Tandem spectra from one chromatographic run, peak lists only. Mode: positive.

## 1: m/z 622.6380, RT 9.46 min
264.2785 100
604.6242 39
236.2450 26
252.2836 19
605.6282 18
619.4094 16
265.2827 11
586.6052 10
237.2488 9
282.2969 7
263.7082 7
267.1888 6
266.2535 6
268.3085 6
211.1636 6
125.1392 5
93.0739 5
619.6532 5
254.2566 5
121.1011 5
163.1505 5
186.1632 5
235.9438 5
262.2602 4
89.0636 4
265.2469 4
557.4621 4
254.2915 4
354.3833 4
573.5815 4
161.1361 4
587.6028 4
605.5805 4
255.2391 4
267.1339 4
292.3125 4

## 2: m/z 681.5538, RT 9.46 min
681.5540 100
227.2074 16
309.2911 5
425.3066 2
664.6444 2
454.3390 1
311.3047 1
228.2157 1
310.2841 1
679.4748 1
135.0863 1
139.1483 1
175.1629 1
117.0733 1
476.3892 1
311.2805 1
678.5304 1
541.3915 1
607.6071 1
97.1041 1
119.0889 1
252.1017 1
162.1306 1
264.2826 1
679.5900 1
300.2838 1
481.3643 1
665.5745 1
639.9656 1
642.5276 1
673.4164 1
219.2171 1
262.2675 1
676.7782 1
500.3796 1

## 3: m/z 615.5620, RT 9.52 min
227.2164 100
283.2814 97
255.2487 91
228.2220 15
284.2846 12
256.2479 10
377.3179 5
229.2297 5
408.3819 5
84.0909 5
83.0895 4
311.3103 4
613.3973 4
199.1655 4
308.3307 3
342.0921 3
81.0747 3
255.1723 3
353.1964 3

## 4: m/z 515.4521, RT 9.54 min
143.0273 100
89.0107 20
161.0386 19
329.2432 14
144.0318 12
115.0292 8
179.0509 7
331.2379 6
91.0078 4
513.4871 4
248.2661 4
512.5583 4
133.0409 4
301.2438 3

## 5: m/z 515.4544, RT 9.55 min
143.0277 100
89.0115 32
329.2400 21
161.0380 16
115.0298 9
144.0300 7
83.0909 4
515.4532 4
99.1251 3
237.2460 3

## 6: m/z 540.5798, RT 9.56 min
522.5648 100
537.4393 44
540.5803 40
538.4501 30
284.3204 26
256.2852 23
523.5726 22
266.3063 22
109.1097 12
95.0962 10
504.5502 9
302.3333 9
285.3129 8
240.2824 7
524.5770 6
299.3309 6
120.0559 6
298.3435 4
538.6005 4
236.2621 4
242.2677 4
526.9048 4
537.5766 3
154.1795 3
121.1107 3
224.2559 3

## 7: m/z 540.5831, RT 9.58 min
522.5715 100
284.3195 41
537.4398 41
256.2889 20
523.5791 20
540.5865 17
538.4460 14
266.3088 13
504.5634 7
254.3060 7
299.3385 6
538.5617 6
524.5820 6
267.3104 5
268.3201 5
285.3292 4
109.1101 4
522.6357 4
79.0561 4
302.3384 4
85.1071 4
133.1119 3
95.0940 3

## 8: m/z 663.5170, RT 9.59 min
663.5172 100
607.4479 88
439.2459 53
495.3133 46
551.3804 34
608.4510 32
327.1073 29
383.1816 25
496.3130 15
440.2480 15
552.3863 13
384.1789 9
251.0707 9
609.4577 7
328.1105 5
147.1305 5
307.1378 4
252.0714 4
497.3201 4
363.2047 3

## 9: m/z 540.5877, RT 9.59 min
522.5773 100
266.3103 27
256.2910 23
538.4449 22
523.5810 21
537.4449 20
284.3228 18
85.1058 11
524.5808 11
257.2935 11
504.5619 10
282.3190 8
285.3226 8
267.3108 8
302.3252 7
523.4260 6
95.0939 5
106.0848 5
271.1781 5
312.3529 5
137.1478 5
284.2946 5
522.5099 5
254.3041 5
300.2652 4
255.3098 4
300.3143 4
537.6682 4
82.0797 4
180.1921 4
256.2548 4
238.2800 4
109.1091 3
278.0360 3
246.2659 3

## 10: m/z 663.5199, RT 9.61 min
663.5192 100
607.4538 80
495.3159 46
439.2490 45
327.1106 33
608.4526 30
551.3843 28
383.1778 24
251.0719 18
440.2484 13
496.3213 11
552.3904 11
609.4613 9
384.1828 6
328.1140 4
307.1362 4
147.1300 3
363.2126 3

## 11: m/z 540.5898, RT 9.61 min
522.5754 100
540.5854 60
284.3184 53
266.3135 24
285.3248 18
302.3309 18
523.5765 17
537.4515 17
256.2935 16
267.3122 12
524.5910 11
538.4426 10
313.2780 6
388.2525 6
95.0910 6
137.1509 6
303.3487 6
282.3065 6
341.3962 5
523.4042 5
239.2659 5
519.7454 5
520.5954 5
109.1142 5
281.3129 5
522.4531 5
257.2885 4
211.1652 4
521.5706 4
504.5595 4
522.6644 4
537.5724 4
81.0762 3
296.7463 3
507.5400 3

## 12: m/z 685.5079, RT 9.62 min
685.5099 100
114.1050 9
281.2942 7
147.1263 7
682.6317 7
682.7010 7
496.2821 6
681.6501 6
151.0903 6
666.7144 5
665.5250 5
382.3141 5
358.2755 4
440.2570 4
665.8019 4
683.6914 4
360.2751 4
682.3843 4
262.2798 4
475.2474 4
647.6855 4

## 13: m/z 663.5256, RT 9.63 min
663.5271 100
607.4581 78
439.2495 44
495.3209 43
551.3878 30
327.1133 27
383.1812 26
608.4586 25
496.3237 17
440.2546 15
251.0747 8
609.4629 8
552.3879 7
384.1875 5
328.1166 4
307.1426 3
147.1316 3
553.3893 3
497.3280 3

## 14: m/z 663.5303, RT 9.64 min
663.5269 100
607.4604 69
439.2529 45
608.4619 36
495.3231 36
551.3901 27
327.1155 24
383.1827 21
251.0747 11
496.3257 11
440.2600 11
384.1902 6
328.1169 6
552.4022 6
609.4804 6
307.1440 4
497.3349 4
441.2556 4
119.0978 2

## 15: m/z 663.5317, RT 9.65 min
663.5305 100
607.4622 93
495.3224 49
608.4658 47
439.2541 44
327.1179 30
383.1871 28
551.3982 27
496.3274 20
440.2600 18
251.0743 12
328.1174 8
147.1354 6
384.1915 5
307.1436 5
552.3935 5
553.3954 5
660.5485 4
659.5499 4
609.4815 3
660.5076 3

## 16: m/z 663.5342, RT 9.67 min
439.2589 100
495.3279 92
607.4702 74
383.1905 69
663.5407 56
251.0778 43
327.1203 43
551.4003 42
608.4633 38
496.3343 34
440.2635 28
497.3315 17
233.0629 15
311.3318 13
295.2544 12
329.1357 10
609.5024 10
252.0828 10
307.1536 10
642.6628 10
446.4912 9
580.4681 9
660.5379 8
384.2091 8
155.1087 7
383.1312 7
428.8457 7
610.4698 7
551.3511 7
559.3879 7
384.7322 6
277.2508 6
660.6741 6
661.7223 5
540.4603 5
203.1109 5

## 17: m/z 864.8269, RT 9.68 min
864.8284 100
283.3015 22
311.3362 20
227.2319 18
255.2665 18
228.2338 11
256.2717 8
284.3043 7
309.3322 4
310.3477 3
262.3141 3
862.8386 3
99.0569 2
312.3344 2
534.3232 2
283.9046 2
547.5848 2
390.3834 2
89.0680 2
339.3737 2
836.5045 2
859.7021 2
391.3249 2
199.1869 2
548.5740 2
817.6724 1
266.2890 1
732.6019 1
860.7938 1
862.7977 1
650.5696 1
855.2139 1
779.6938 1
857.3371 1
142.9339 1

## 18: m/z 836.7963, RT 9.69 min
227.2317 100
836.7986 91
283.3023 73
311.3377 60
255.2671 50
312.3435 29
284.3036 21
256.2689 13
228.2333 8
641.5599 7
265.2002 5
663.4388 5
582.5161 4
133.1027 4
557.4383 4
177.1366 4
286.1393 4
399.3964 4
418.3464 4
602.6589 4
117.1081 3
183.2021 3
344.3456 3
164.1708 3
613.5258 3
831.1014 3

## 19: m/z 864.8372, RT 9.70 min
864.8365 100
255.2647 36
862.8255 16
227.2311 15
309.3228 13
283.3013 12
256.2700 6
352.0789 5
397.4407 5
426.3432 4
135.1313 4
860.5167 4
88.1222 3
405.4599 3
842.8172 3
862.9147 3
291.3097 3
353.3534 3
671.5372 3
639.5151 3
859.0672 3
258.3205 3
551.4579 3
631.7182 3
226.2243 3
738.6309 3
847.1293 2
852.4261 2
855.6537 2
311.3335 2

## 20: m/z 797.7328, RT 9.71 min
797.7302 100
794.7839 2
256.2758 2
311.3404 1
793.7789 1
263.2974 1
438.3612 1
570.5079 1
796.1376 1
121.1185 1
163.1650 1
507.4379 1
117.1063 1
283.3040 1
541.4379 1
783.3730 1
795.6675 1
309.0627 1
563.4665 1
284.3106 1
143.1028 1
156.2001 1
795.7553 1
780.7488 1
197.1127 1
765.8085 1
792.7782 1
754.4030 1
794.6011 1
620.6725 1
793.3751 1
463.4906 1
793.6089 1

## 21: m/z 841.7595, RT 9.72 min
841.7613 100
837.8056 2
255.2722 2
227.2360 2
312.3403 2
309.3221 1
838.8117 1
613.5250 1
839.8094 1
406.4684 1
356.3757 1
756.6322 1
695.2570 1
747.9626 1
311.3340 1
839.7514 1
228.2351 1
256.2715 1

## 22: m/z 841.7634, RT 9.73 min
841.7662 100
255.2762 5
311.3527 4
227.2349 2
284.2958 2
256.2697 2
741.4850 2
309.3228 1
837.8234 1
671.4457 1
229.2399 1
557.4686 1
613.5255 1
720.7347 1
312.3447 1
664.7668 1
754.7207 1
838.4060 1
839.8317 1

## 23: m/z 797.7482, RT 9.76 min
797.7485 100
283.3071 1
311.3478 1
309.3271 1
228.2406 1
794.8027 1
255.2792 1
793.7950 1

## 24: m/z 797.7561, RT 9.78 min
797.7563 100
312.3517 1
255.2767 1
311.3511 1
793.8147 1
794.8398 1
283.3081 1
228.2468 1
795.6350 1
795.7865 1
793.6283 1
256.2884 1
309.3224 1

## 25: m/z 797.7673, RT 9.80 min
797.7686 100
569.5234 3
795.7191 3
87.0562 3
256.2831 3
91.0156 3
175.1621 3
255.2914 3
709.6982 2
312.3571 2
795.6155 2
724.6083 2
267.2624 1
340.3880 1
792.6662 1
793.7987 1

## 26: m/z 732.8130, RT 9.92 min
732.8162 100
255.2957 22
228.2604 18
227.2588 12
283.3403 12
689.6107 9
712.7411 9
159.1588 9
730.7789 9
309.3577 9
311.3620 7
199.2242 7
154.1651 6
712.7930 6
730.7203 6
96.1108 6
203.1711 5
445.4257 5
731.1801 5
507.4856 5
508.4487 5
257.2995 5
711.7375 5
664.9216 4
713.7746 4
420.3633 4
729.7869 4
198.1344 4
305.3040 4
730.9608 4
637.8343 3
83.1023 3
729.6526 3

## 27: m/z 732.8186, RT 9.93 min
732.8185 100
227.2592 22
312.3801 20
255.2914 18
283.3336 12
730.7771 11
311.3601 10
730.8146 10
284.3427 8
117.1207 8
715.8928 8
309.3497 7
256.2980 6
107.1086 6
337.4067 5
531.4627 5
157.1586 5
239.1723 5
161.1661 5
225.1789 5
387.3160 5
722.8058 5
411.4601 5
712.7746 5
713.7536 5
712.8091 5
730.7302 5
536.5381 4
82.0829 4
221.1992 4
287.3423 4
308.3708 4
147.1555 4
365.3497 4
437.3351 4
690.6235 4

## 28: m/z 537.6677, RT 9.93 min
282.3488 100
537.6646 41
283.3537 13
93.0925 6
185.1816 6
145.1345 5
171.1603 5
123.1520 5
121.1304 4
107.1136 4
166.1158 3
199.1866 3
137.1639 3
446.5060 3
444.4948 3

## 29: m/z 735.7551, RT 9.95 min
735.7552 100
732.8177 15
733.8182 10
227.2605 2
311.3669 2
255.2951 2
453.4236 1
115.1050 1
312.3724 1
87.0673 1
97.8525 1
689.5931 1
101.1214 1
517.5576 1
688.7664 1
731.7998 1
480.3815 1
732.1711 1
513.3688 1
256.3062 1
117.1180 1
498.5201 1
671.9698 1
309.3505 1
714.7906 1
83.9644 1
228.2628 1
310.3572 1
631.5342 1
721.1464 1
173.1965 1
278.3128 1
692.7905 1

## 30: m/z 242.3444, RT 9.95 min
242.3427 100
113.1591 16
141.1966 8

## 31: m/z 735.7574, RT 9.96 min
735.7581 100
732.8185 7
733.8169 6
311.3704 2
227.2567 2
256.3000 1
255.2954 1
177.2038 1
714.7820 1
124.1318 1
87.0657 1
732.6731 1
149.1712 1
387.3366 1
389.3163 1
356.2495 1
722.0602 1
690.6495 1
240.1904 1
219.1749 1
228.2614 1
430.3994 1
704.9657 1
731.7105 1

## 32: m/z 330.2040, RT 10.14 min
282.8829 100
207.1246 69
165.1130 67
124.0874 38
226.8954 33
148.0872 19
230.1413 15
208.1319 15
254.8895 11
326.9108 10
264.8703 10
284.8894 10
208.8806 9
197.8886 9
228.8803 9
136.9577 9
212.8776 9
137.9636 8
301.9259 8
249.9126 8
227.8917 7
208.1071 7
146.8835 7
221.8903 6
259.7950 6
162.8774 6
198.9030 6
224.8887 6
228.8628 6
308.8898 6
218.8798 6
251.1810 6
164.8922 6
166.1075 6
219.8769 6
224.8737 6

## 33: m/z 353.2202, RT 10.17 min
230.1424 100
148.0910 22
231.1404 13
124.0842 12
344.8086 12
351.2514 12
239.8980 11
204.8033 11
189.1172 10
256.8672 10
149.0825 9
219.9010 9
194.9039 9
114.8962 8
125.0073 8
353.2206 8
270.8901 8
125.0882 7
244.9850 7
319.3582 7
118.9676 7
151.9368 7
215.0929 7
294.3641 7
342.4012 7
196.1207 6
198.9011 6
266.9503 6
83.0573 6
184.9928 6
232.8698 6
241.8520 6
276.8726 6
329.1698 6
304.9907 5
351.2209 5

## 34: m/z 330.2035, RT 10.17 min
282.8835 100
284.8825 79
207.1185 71
286.8899 39
226.8929 36
283.8835 34
149.1285 29
222.8882 29
139.9870 27
180.8894 24
266.8717 24
109.0982 23
272.8648 23
214.8791 22
173.8876 21
204.8839 21
246.8890 19
171.1223 19
227.1700 18
237.9967 18
157.1248 17
207.8817 17
271.2057 17
177.9228 16
254.8911 16
255.8530 16
281.9052 16
215.8817 15
255.9710 15
304.8713 15
227.8953 15
305.9579 15
93.0709 15
212.8807 15
215.9009 15
263.8932 15

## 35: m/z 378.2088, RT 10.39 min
355.1925 100
335.1656 76
356.2055 36
353.1801 25
336.1668 25
193.0650 17
337.1849 17
331.2244 15
351.1784 12
151.9884 10
140.9972 10
135.1220 10
333.9367 10
225.9849 9
227.8930 9
320.8232 9
329.8303 9
331.3482 8
160.9882 8
342.2968 8
203.0229 8
268.8753 8
320.8691 8
79.0499 7
186.9391 7
205.0365 7
258.8656 7
299.8831 7
306.8383 7
134.9879 7
151.0215 7
224.0494 7
338.8093 7
185.0282 7
214.8980 7
232.0907 7

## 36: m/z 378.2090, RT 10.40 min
355.1940 100
335.1648 70
337.1793 34
336.1658 30
353.1813 29
333.1621 28
354.2011 26
356.1965 20
189.0276 13
333.8705 13
327.1186 13
351.1779 12
215.0342 12
258.8640 11
159.9719 10
170.0020 10
256.8729 10
188.9939 10
195.1242 10
219.0835 10
283.0935 9
223.0493 9
226.9012 9
276.8905 9
318.8437 9
225.0546 9
311.1341 9
319.8653 9
355.0429 9
169.0200 8
283.8477 8
314.8572 8
340.0179 8
134.9884 8
179.0520 8
195.0033 8

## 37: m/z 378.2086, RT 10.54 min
355.1925 100
335.1653 34
356.2006 31
338.1842 14
336.1763 13
227.2016 13
333.1713 11
337.1772 11
351.1673 11
308.3633 10
113.9767 10
229.0535 9
354.1839 9
203.0305 9
239.0495 9
255.2332 8
353.1790 8
308.8180 7
205.0679 7
109.9792 7
165.0053 7
271.0967 7
355.1286 7
255.0516 7
314.8499 7
324.8267 7
127.9948 6
343.8091 6
264.8868 6
331.8207 6
91.9537 6
137.1329 6
181.9716 6
226.9103 6
280.8959 6
249.0390 6

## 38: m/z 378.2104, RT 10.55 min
355.1920 100
335.1615 47
356.1942 34
333.1555 26
140.9976 23
336.1672 17
255.0626 17
353.1704 16
276.8937 16
337.1848 16
163.0172 12
164.9978 12
268.8467 11
166.0067 11
314.8518 11
338.1837 10
321.9162 10
127.9927 9
257.0891 9
152.9924 9
160.9959 9
174.9714 9
263.8379 9
146.9831 8
241.8738 8
279.0926 8
165.0415 8
168.9296 8
281.0886 8
102.9477 7
113.0604 7
128.9499 7
176.9807 7
186.9698 7
188.0348 7
265.0341 7

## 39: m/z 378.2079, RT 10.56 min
355.1936 100
335.1707 70
356.1975 56
337.1823 52
353.1745 48
336.1732 37
328.8326 23
354.1913 22
203.0189 19
285.3358 19
365.8291 19
316.1845 18
338.1851 16
124.9670 16
167.1278 16
159.9911 16
332.1631 15
307.9144 14
179.0614 14
333.1520 14
144.9918 13
189.0209 13
177.0708 13
329.8376 13
355.8477 13
167.9726 13
292.8427 13
97.0998 12
248.0287 12
282.7995 12
307.0875 12
336.8289 12
206.9955 12
242.8691 12
271.1085 12
289.8683 12

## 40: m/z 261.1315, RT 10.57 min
261.1293 100
84.9567 27
238.9446 21
194.0004 17
211.0235 15
138.9858 14
151.9956 12
128.8901 12
198.1793 11
208.0013 11
219.9627 10
164.9812 10
237.9348 9
236.8792 9
205.9339 8
204.9437 6
205.9758 6
255.9124 4

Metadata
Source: Homo sapiens
Instrument: maXis
Study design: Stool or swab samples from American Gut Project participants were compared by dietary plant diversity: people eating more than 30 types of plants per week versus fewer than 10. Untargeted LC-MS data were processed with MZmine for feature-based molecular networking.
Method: maXis QTOF LC-MS
Data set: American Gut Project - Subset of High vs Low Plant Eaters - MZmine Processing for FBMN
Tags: Metabolomics, Feature Based Molecular Networking
